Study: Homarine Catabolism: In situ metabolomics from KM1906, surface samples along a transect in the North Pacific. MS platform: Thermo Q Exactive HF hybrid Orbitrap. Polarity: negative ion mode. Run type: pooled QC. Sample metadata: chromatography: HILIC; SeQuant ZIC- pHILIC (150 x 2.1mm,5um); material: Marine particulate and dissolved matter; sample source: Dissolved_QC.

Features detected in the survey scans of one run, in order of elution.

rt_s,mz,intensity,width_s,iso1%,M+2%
463,61.115,2.4e5,21,-,-
463,63.961,6.0e4,40,-,-
463,118.926,4.7e4,14,-,-
464,168.050,1.0e5,14,-,-
464,176.929,7.9e4,8,-,-
464,157.011,6.2e4,7,-,-
464,227.202,6.0e4,9,-,-
465,272.884,8.7e4,56,-,-
465,337.907,7.1e4,21,-,-
466,82.040,2.6e5,16,-,-
466,133.051,2.0e5,8,-,-
466,148.051,2.0e5,19,-,-
466,159.067,1.6e5,15,-,-
466,98.024,9.1e4,54,-,-
468,82.029,2.1e5,20,-,-
468,134.035,2.0e5,13,-,-
468,157.051,1.8e5,7,-,-
468,131.035,1.7e5,10,-,-
468,163.062,1.5e5,8,-,-
468,198.078,9.1e4,6,-,-
468,144.056,7.3e4,6,-,-
468,61.970,7.2e4,9,-,-
468,94.931,6.0e4,7,-,-
469,128.034,1.6e5,19,-,-
469,86.024,1.6e5,14,-,-
469,81.045,1.6e5,25,-,-
469,122.035,1.3e5,7,-,-
469,99.019,1.2e5,24,-,-
469,239.140,8.0e4,12,-,-
469,113.035,7.1e4,8,-,-
469,137.035,6.6e4,9,-,-
469,72.992,5.3e4,9,-,-
470,212.241,1.8e5,9,-,-
471,111.019,1.1e5,24,-,-
471,103.039,1.1e5,17,-,-
471,215.083,6.8e4,10,-,-
472,150.066,2.0e5,13,-,-
472,100.039,5.2e4,7,-,-
473,94.029,1.7e5,23,-,-
473,171.139,8.4e4,164,-,-
473,61.036,8.1e4,7,-,-
473,124.060,4.5e4,5,-,-
474,212.016,1.1e5,8,-,-
474,459.327,5.3e4,8,-,-
476,88.039,5.7e4,15,-,-
476,322.887,5.3e4,14,-,-
477,144.066,6.3e4,14,-,-
477,332.884,6.0e4,9,-,-
478,184.967,7.0e4,31,-,-
479,206.101,9.2e4,18,-,-
479,312.012,8.4e4,38,-,-
479,154.087,7.1e4,16,-,-
479,336.899,8.1e4,67,-,-
479,61.970,6.8e4,7,-,-
480,138.019,1.7e5,21,-,-
480,168.050,1.0e5,21,-,-
481,61.036,7.9e4,31,-,-
481,336.328,6.8e4,9,-,-
482,227.042,8.7e4,14,-,-
482,473.283,8.2e4,22,-,-
483,227.039,8.8e4,32,-,-
483,137.986,5.9e4,27,-,-
483,146.024,4.7e4,23,-,-
483,105.935,4.7e4,8,-,-
484,283.630,6.8e4,17,-,-
485,122.967,1.8e5,66,-,-
485,292.892,1.3e5,29,-,-
485,298.914,6.0e4,10,-,-
486,313.931,9.4e4,55,-,-
486,114.935,6.4e4,35,-,-
486,215.082,5.3e4,6,-,-
487,284.268,7.5e4,17,-,-
487,91.980,5.8e4,11,-,-
489,123.901,6.9e4,9,-,-
490,121.051,1.7e5,18,-,-
490,134.972,1.5e5,62,-,-
490,234.921,6.5e4,17,-,-
490,208.934,5.0e4,17,-,-
490,196.903,4.4e4,8,-,-
491,146.965,1.1e5,21,-,-
491,258.921,8.0e4,22,-,-
491,211.067,5.5e4,7,-,-
492,105.045,2.7e5,12,-,-
492,130.040,2.4e5,13,-,-
492,136.051,2.4e5,10,-,-
492,171.067,2.3e5,9,-,-
492,163.062,2.2e5,11,-,-
492,68.013,2.1e5,10,-,-
492,82.029,2.1e5,14,-,-
492,159.067,1.6e5,10,-,-
492,173.083,9.7e4,15,-,-
492,96.056,9.1e4,9,-,-
492,99.019,8.9e4,16,-,-
492,114.019,8.4e4,14,-,-
492,174.962,7.2e4,67,-,-
493,61.002,1.6e5,11,-,-
493,81.045,1.4e5,9,-,-
493,459.327,6.1e4,17,-,-
493,96.969,5.5e4,22,-,-
494,78.966,7.0e4,44,-,-
